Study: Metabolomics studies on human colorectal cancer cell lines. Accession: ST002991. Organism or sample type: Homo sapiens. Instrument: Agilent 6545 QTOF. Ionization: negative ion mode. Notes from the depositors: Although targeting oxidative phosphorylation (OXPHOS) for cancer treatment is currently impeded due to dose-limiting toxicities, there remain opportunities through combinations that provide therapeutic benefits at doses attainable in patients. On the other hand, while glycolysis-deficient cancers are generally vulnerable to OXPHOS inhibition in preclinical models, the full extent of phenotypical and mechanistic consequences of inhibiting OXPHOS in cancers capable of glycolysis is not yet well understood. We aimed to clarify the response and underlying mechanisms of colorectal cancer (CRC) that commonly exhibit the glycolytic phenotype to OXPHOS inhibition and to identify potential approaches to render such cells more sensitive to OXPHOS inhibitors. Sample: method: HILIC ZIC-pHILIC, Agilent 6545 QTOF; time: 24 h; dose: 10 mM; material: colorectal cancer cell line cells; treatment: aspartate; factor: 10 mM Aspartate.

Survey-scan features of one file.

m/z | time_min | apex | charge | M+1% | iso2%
527.095 | 17.07 | 3.0e3 | - | - | -
292.134 | 17.07 | 2.6e3 | - | - | -
153.982 | 17.07 | 2.4e3 | - | - | -
130.051 | 17.08 | 8.3e3 | - | - | -
336.078 | 17.08 | 6.5e3 | - | - | -
292.114 | 17.08 | 4.4e3 | - | - | -
129.019 | 17.08 | 3.7e3 | - | - | -
291.153 | 17.08 | 2.3e3 | - | - | -
357.075 | 17.08 | 2.3e3 | - | - | -
359.044 | 17.09 | 5.9e3 | - | - | -
336.099 | 17.09 | 3.6e3 | - | - | -
131.035 | 17.09 | 3.1e3 | - | - | -
361.028 | 17.09 | 3.0e3 | - | - | -
526.110 | 17.10 | 2.1e3 | - | - | -
291.130 | 17.12 | 4.7e3 | - | - | -
504.127 | 17.12 | 3.1e3 | - | - | -
358.060 | 17.12 | 3.0e3 | - | - | -
82.030 | 17.12 | 2.0e3 | - | - | -
101.072 | 17.13 | 7.4e3 | - | - | -
101.084 | 17.13 | 3.7e3 | - | - | -
143.043 | 17.13 | 2.7e3 | - | - | -
86.036 | 17.13 | 2.3e3 | - | - | -
267.160 | 17.13 | 2.0e3 | - | - | -
286.059 | 17.14 | 3.4e3 | - | - | -
207.036 | 17.14 | 3.3e3 | - | - | -
319.026 | 17.15 | 8.0e3 | - | - | -
108.026 | 17.15 | 6.2e3 | - | - | -
109.041 | 17.15 | 5.9e3 | - | - | -
335.094 | 17.15 | 3.1e3 | - | - | -
394.996 | 17.15 | 3.1e3 | - | - | -
270.096 | 17.15 | 3.0e3 | - | - | -
293.061 | 17.15 | 2.8e3 | - | - | -
293.041 | 17.16 | 4.0e3 | - | - | -
167.060 | 17.17 | 6.5e3 | - | - | -
293.043 | 17.17 | 4.3e3 | - | - | -
84.046 | 17.17 | 3.1e3 | - | - | -
80.966 | 17.17 | 2.8e3 | - | - | -
319.047 | 17.18 | 4.1e3 | - | - | -
418.098 | 17.18 | 2.2e3 | - | - | -
315.044 | 17.18 | 2.1e3 | - | - | -
207.056 | 17.18 | 2.1e3 | - | - | -
270.076 | 17.19 | 5.6e3 | 1 | 20 | -
427.024 | 17.19 | 3.3e3 | - | - | -
109.054 | 17.19 | 3.3e3 | - | - | -
301.064 | 17.19 | 3.1e3 | - | - | -
315.023 | 17.19 | 3.1e3 | - | - | -
494.991 | 17.19 | 2.2e3 | - | - | -
483.074 | 17.22 | 2.3e3 | - | - | -
304.089 | 17.23 | 9.4e3 | - | - | -
292.077 | 17.23 | 5.3e3 | - | - | -
560.897 | 17.23 | 4.5e3 | - | - | -
86.025 | 17.23 | 3.0e3 | - | - | -
314.040 | 17.23 | 2.3e3 | - | - | -
278.099 | 17.24 | 2.5e3 | - | - | -
171.003 | 17.24 | 2.0e3 | - | - | -
300.080 | 17.25 | 5.1e3 | - | - | -
337.926 | 17.25 | 3.5e3 | - | - | -
312.113 | 17.25 | 3.3e3 | - | - | -
300.101 | 17.25 | 2.7e3 | - | - | -
322.062 | 17.25 | 2.5e3 | - | - | -
1006.999 | 17.25 | 2.0e3 | 1 | 44 | -
594.994 | 17.27 | 3.2e3 | - | - | -
616.056 | 17.27 | 2.5e3 | - | - | -
273.006 | 17.27 | 2.1e3 | - | - | -
81.965 | 17.27 | 2.1e3 | - | - | -
312.093 | 17.28 | 8.5e3 | - | - | -
573.017 | 17.28 | 2.5e3 | - | - | -
469.058 | 17.28 | 2.4e3 | - | - | -
271.003 | 17.30 | 7.1e3 | - | - | -
448.003 | 17.30 | 4.3e3 | - | - | -
81.954 | 17.30 | 3.5e3 | - | - | -
179.073 | 17.30 | 2.2e3 | - | - | -
257.924 | 17.30 | 2.0e3 | - | - | -
205.071 | 17.31 | 6.9e3 | - | - | -
271.023 | 17.33 | 3.7e3 | - | - | -
114.033 | 17.34 | 7.0e3 | - | - | -
280.029 | 17.34 | 2.0e3 | - | - | -
581.041 | 17.34 | 2.0e3 | - | - | -
89.056 | 17.35 | 5.0e3 | - | - | -
205.088 | 17.35 | 3.2e3 | - | - | -
164.000 | 17.36 | 2.5e3 | - | - | -
301.029 | 17.36 | 2.2e3 | - | - | -
448.028 | 17.36 | 2.0e3 | - | - | -
279.045 | 17.38 | 7.2e3 | - | - | -
603.022 | 17.39 | 2.8e3 | - | - | -
281.004 | 17.39 | 2.3e3 | - | - | -
191.017 | 17.39 | 2.2e3 | - | - | -
257.931 | 17.39 | 2.1e3 | - | - | -
301.007 | 17.40 | 4.0e3 | - | - | -
1053.026 | 17.40 | 3.3e3 | - | - | -
633.025 | 17.40 | 2.0e3 | - | - | -
456.052 | 17.40 | 2.0e3 | - | - | -
265.067 | 17.41 | 3.3e3 | - | - | -
456.026 | 17.42 | 3.4e3 | - | - | -
434.043 | 17.42 | 2.8e3 | - | - | -
625.002 | 17.42 | 2.3e3 | - | - | -
309.030 | 17.43 | 3.2e3 | - | - | -
306.014 | 17.43 | 2.0e3 | - | - | -
217.007 | 17.44 | 2.8e3 | - | - | -
478.007 | 17.44 | 2.8e3 | - | - | -
323.027 | 17.45 | 6.1e3 | - | - | -
331.010 | 17.45 | 4.3e3 | - | - | -
259.920 | 17.47 | 2.1e3 | - | - | -
406.971 | 17.47 | 2.0e3 | - | - | -
323.048 | 17.48 | 3.4e3 | - | - | -
305.994 | 17.49 | 3.3e3 | - | - | -
775.049 | 17.49 | 2.8e3 | - | - | -
267.071 | 17.50 | 2.4e3 | - | - | -
613.138 | 17.51 | 4.1e3 | - | - | -
297.991 | 17.51 | 3.7e3 | - | - | -
194.004 | 17.51 | 3.5e3 | - | - | -
753.067 | 17.51 | 2.8e3 | - | - | -
383.971 | 17.51 | 2.3e3 | - | - | -
154.028 | 17.52 | 6.6e3 | - | - | -
299.968 | 17.52 | 3.3e3 | - | - | -
394.997 | 17.52 | 2.5e3 | - | - | -
629.056 | 17.53 | 3.0e3 | 1 | 32 | -
783.071 | 17.53 | 2.4e3 | - | - | -
281.003 | 17.53 | 2.0e3 | - | - | -
297.972 | 17.54 | 7.4e3 | - | - | -
710.046 | 17.54 | 5.0e3 | 1 | 31 | -
116.072 | 17.54 | 4.3e3 | - | - | -
299.988 | 17.56 | 2.0e3 | - | - | -
375.949 | 17.57 | 5.6e3 | 1 | 24 | 24
608.079 | 17.57 | 4.9e3 | - | - | -
632.068 | 17.57 | 2.5e3 | - | - | -
116.085 | 17.57 | 2.3e3 | - | - | -
562.898 | 17.57 | 2.3e3 | - | - | -
259.975 | 17.58 | 3.8e3 | - | - | -
259.996 | 17.58 | 2.1e3 | - | - | -
131.046 | 17.59 | 4.3e3 | - | - | -
131.060 | 17.59 | 2.1e3 | - | - | -
208.985 | 17.60 | 3.6e3 | - | - | -
111.002 | 17.61 | 2.1e3 | - | - | -
650.036 | 17.62 | 4.7e3 | - | - | -
672.017 | 17.62 | 3.7e3 | 1 | 29 | -
471.902 | 17.62 | 2.6e3 | - | - | -
405.932 | 17.62 | 2.2e3 | - | - | -
209.003 | 17.62 | 2.1e3 | - | - | -
335.933 | 17.62 | 2.1e3 | - | - | -
365.940 | 17.63 | 2.7e3 | - | - | -
170.997 | 17.63 | 2.4e3 | - | - | -
156.959 | 17.63 | 2.3e3 | - | - | -
441.898 | 17.65 | 2.1e3 | - | - | -
444.995 | 17.65 | 2.1e3 | - | - | -
79.004 | 17.65 | 2.1e3 | - | - | -
547.858 | 17.65 | 2.1e3 | - | - | -
86.012 | 17.66 | 4.0e3 | - | - | -
154.078 | 17.66 | 2.7e3 | - | - | -
234.923 | 17.68 | 3.6e3 | - | - | -
257.929 | 17.70 | 2.0e3 | - | - | -
156.946 | 17.71 | 4.5e3 | - | - | -
154.036 | 17.71 | 3.3e3 | - | - | -
352.097 | 17.71 | 2.9e3 | 1 | 29 | -
292.911 | 17.71 | 2.8e3 | - | - | -
99.021 | 17.71 | 2.0e3 | - | - | -
214.066 | 17.72 | 9.6e3 | - | - | -
92.996 | 17.72 | 2.0e3 | - | - | -
129.019 | 17.74 | 3.7e3 | - | - | -
417.096 | 17.74 | 3.5e3 | - | - | -
73.030 | 17.75 | 3.3e3 | - | - | -
310.900 | 17.75 | 3.1e3 | - | - | -
469.943 | 17.75 | 2.7e3 | - | - | -
112.054 | 17.75 | 2.6e3 | - | - | -
560.899 | 17.77 | 4.3e3 | - | - | -
112.041 | 17.77 | 4.0e3 | - | - | -
258.940 | 17.77 | 3.8e3 | - | - | -
99.009 | 17.78 | 3.8e3 | - | - | -
129.034 | 17.78 | 2.1e3 | - | - | -
337.927 | 17.80 | 3.1e3 | - | - | -
194.939 | 17.83 | 2.8e3 | - | - | -
135.985 | 17.83 | 2.0e3 | - | - | -
400.890 | 17.85 | 4.6e3 | - | - | -
307.113 | 17.86 | 2.4e3 | - | - | -
234.923 | 17.87 | 3.5e3 | - | - | -
233.942 | 17.87 | 2.7e3 | - | - | -
562.898 | 17.88 | 2.3e3 | - | - | -
131.007 | 17.88 | 2.3e3 | - | - | -
174.971 | 17.89 | 3.9e3 | - | - | -
281.003 | 17.89 | 2.2e3 | - | - | -
440.860 | 17.92 | 6.1e3 | - | - | -
156.958 | 17.94 | 2.9e3 | - | - | -
188.035 | 17.95 | 3.7e3 | - | - | -
189.012 | 17.95 | 3.6e3 | - | - | -
612.795 | 17.95 | 2.6e3 | - | - | -
228.950 | 17.96 | 6.4e3 | - | - | -
292.911 | 17.96 | 2.2e3 | - | - | -
546.823 | 17.97 | 2.9e3 | - | - | -
331.000 | 17.98 | 2.2e3 | - | - | -
74.025 | 18.03 | 6.7e3 | - | - | -
229.011 | 18.03 | 2.2e3 | - | - | -
231.060 | 18.04 | 3.0e3 | - | - | -
74.036 | 18.05 | 3.4e3 | - | - | -
188.017 | 18.05 | 3.1e3 | - | - | -
824.721 | 18.05 | 2.5e3 | - | - | -
189.030 | 18.06 | 2.7e3 | - | - | -
126.017 | 18.07 | 3.6e3 | - | - | -
506.831 | 18.07 | 3.5e3 | - | - | -
126.031 | 18.07 | 2.1e3 | - | - | -
334.916 | 18.09 | 5.1e3 | - | - | -
